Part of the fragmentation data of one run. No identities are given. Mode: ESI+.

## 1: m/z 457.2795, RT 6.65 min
115.0755 0.073
175.1481 0.061
177.1635 0.060
253.1543 0.060
255.1701 0.842
293.1860 0.067
325.2119 1.000
425.2640 0.145
439.3216 0.142
457.2849 0.056

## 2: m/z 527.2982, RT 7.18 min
85.0266 0.037
89.0602 0.039
133.0857 0.025
171.0059 0.029
174.0548 0.146
219.1741 0.111
233.0419 1.000
269.2470 0.013
297.2795 0.014
527.2978 0.718

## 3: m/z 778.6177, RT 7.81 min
101.0600 0.262
111.0442 0.461
129.0546 0.882
147.0650 0.738
149.0231 1.000
167.0337 0.186
241.1794 0.100
259.1900 0.193
279.1585 0.044
371.3151 0.163

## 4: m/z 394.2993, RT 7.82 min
130.1590 0.133
149.0233 0.266
150.0266 0.320
151.0282 0.311
152.0309 0.133
168.0372 0.025
169.0389 0.037
198.1845 0.027
282.1759 0.024
394.2999 1.000

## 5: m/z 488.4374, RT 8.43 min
89.0238 1.000
99.0080 0.013
107.0341 0.042
109.1014 0.047
113.1328 0.036
117.0183 0.032
127.1118 0.197
135.0288 0.402
204.9585 0.012
327.2526 0.478

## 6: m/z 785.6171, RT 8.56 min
87.0446 0.032
146.0817 0.032
147.0802 0.060
161.0960 0.219
175.1116 0.150
189.1273 0.078
245.1897 0.096
322.2523 0.049
392.2792 1.000
638.5278 0.049

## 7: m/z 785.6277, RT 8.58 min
146.0813 0.025
147.0804 0.056
161.0960 0.231
175.1118 0.169
189.1272 0.057
203.1428 0.026
245.1898 0.071
322.2530 0.053
392.2794 1.000
638.5266 0.028

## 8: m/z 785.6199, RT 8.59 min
87.0445 0.022
146.0816 0.024
147.0805 0.061
161.0960 0.232
175.1115 0.156
189.1270 0.069
245.1897 0.067
322.2530 0.042
392.2794 1.000
638.5248 0.034

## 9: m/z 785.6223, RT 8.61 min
87.0446 0.024
146.0812 0.030
147.0805 0.062
161.0961 0.238
175.1119 0.187
189.1272 0.068
245.1895 0.075
322.2528 0.046
392.2793 1.000
638.5304 0.034

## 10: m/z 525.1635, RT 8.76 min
187.1571 0.022
190.9822 0.020
198.9648 0.192
242.9537 0.085
311.0900 0.124
355.0796 0.228
457.3178 0.059
467.2047 1.000
476.5119 0.021

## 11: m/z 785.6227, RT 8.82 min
87.0449 0.036
119.0863 0.023
147.0803 0.043
161.0961 0.069
175.1117 0.239
189.1272 0.113
245.1897 0.055
322.2536 0.040
392.2794 1.000
638.5280 0.035

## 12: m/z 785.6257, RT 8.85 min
87.0448 0.044
119.0855 0.023
147.0807 0.047
161.0958 0.091
175.1116 0.242
189.1273 0.111
245.1904 0.049
322.2530 0.033
392.2794 1.000
638.5229 0.034

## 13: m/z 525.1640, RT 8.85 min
91.9257 0.017
198.9646 0.191
218.1752 0.030
242.9544 0.089
276.2169 0.053
311.0901 0.137
355.0792 0.193
355.1204 0.023
457.3218 0.025
467.2047 1.000

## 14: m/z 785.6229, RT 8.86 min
87.0447 0.037
147.0805 0.043
161.0958 0.084
175.1116 0.294
189.1275 0.106
245.1899 0.046
306.0704 0.029
322.2522 0.038
392.2793 1.000
638.5275 0.046

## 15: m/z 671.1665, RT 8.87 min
87.0448 0.012
89.0603 0.011
100.0762 0.037
115.0760 0.015
117.0915 0.021
198.9648 0.128
242.9542 0.068
311.0901 0.111
355.0792 0.172
467.2047 1.000

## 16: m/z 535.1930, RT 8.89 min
198.9647 0.196
242.9543 0.073
311.0566 0.016
311.0896 0.144
355.0388 0.015
355.0796 0.195
438.5304 0.011
467.2047 1.000

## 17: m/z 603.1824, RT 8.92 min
89.0604 0.050
198.9646 0.173
242.9548 0.076
283.2629 0.098
284.2662 0.033
305.9436 0.023
311.0902 0.120
355.0796 0.191
414.2625 0.056
467.2048 1.000

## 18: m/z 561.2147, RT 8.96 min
146.9586 0.258
159.0312 0.305
169.9748 0.587
187.9852 0.267
192.9644 0.270
228.9310 1.000
251.9471 0.410
295.9364 0.267
414.2622 0.342
426.0717 0.247

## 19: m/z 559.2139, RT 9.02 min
113.9640 0.870
144.9584 0.625
162.9686 0.502
167.9743 0.848
187.9462 0.757
239.0728 0.841
257.0835 1.000
280.0995 0.904
362.0717 0.700
406.0611 0.551

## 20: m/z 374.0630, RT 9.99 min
90.9773 0.233
98.9846 1.000
174.9922 0.276
176.9893 0.176
252.9976 0.180
306.1359 0.109
306.1680 0.226
306.1959 0.074
327.8696 0.078
329.0044 0.111

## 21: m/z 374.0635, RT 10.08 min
90.9774 0.140
98.9846 1.000
116.0954 0.059
174.9927 0.253
176.9887 0.133
188.8422 0.060
251.0009 0.085
252.9973 0.108
291.1431 0.051
329.0023 0.079

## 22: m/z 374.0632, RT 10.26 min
80.9664 0.063
90.9771 0.202
98.9845 1.000
174.9922 0.404
176.9899 0.102
232.8969 0.073
233.8934 0.078
252.9981 0.149
327.8697 0.089
329.0019 0.080

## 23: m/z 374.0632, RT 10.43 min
90.9771 0.155
98.9845 1.000
174.9919 0.242
176.9891 0.172
251.0012 0.111
252.9967 0.127
306.1186 0.074
306.1623 0.203
306.1982 0.196
329.0045 0.089

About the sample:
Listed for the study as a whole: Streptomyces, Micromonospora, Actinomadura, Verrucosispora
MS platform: Q Exactive
Sample: material: bacterial culture crude extract; method: Q Exactive, C18, positive mode; extract: ethyl acetate; strain: PTE-012; medium: medium A1; time: 7 days
Dataset: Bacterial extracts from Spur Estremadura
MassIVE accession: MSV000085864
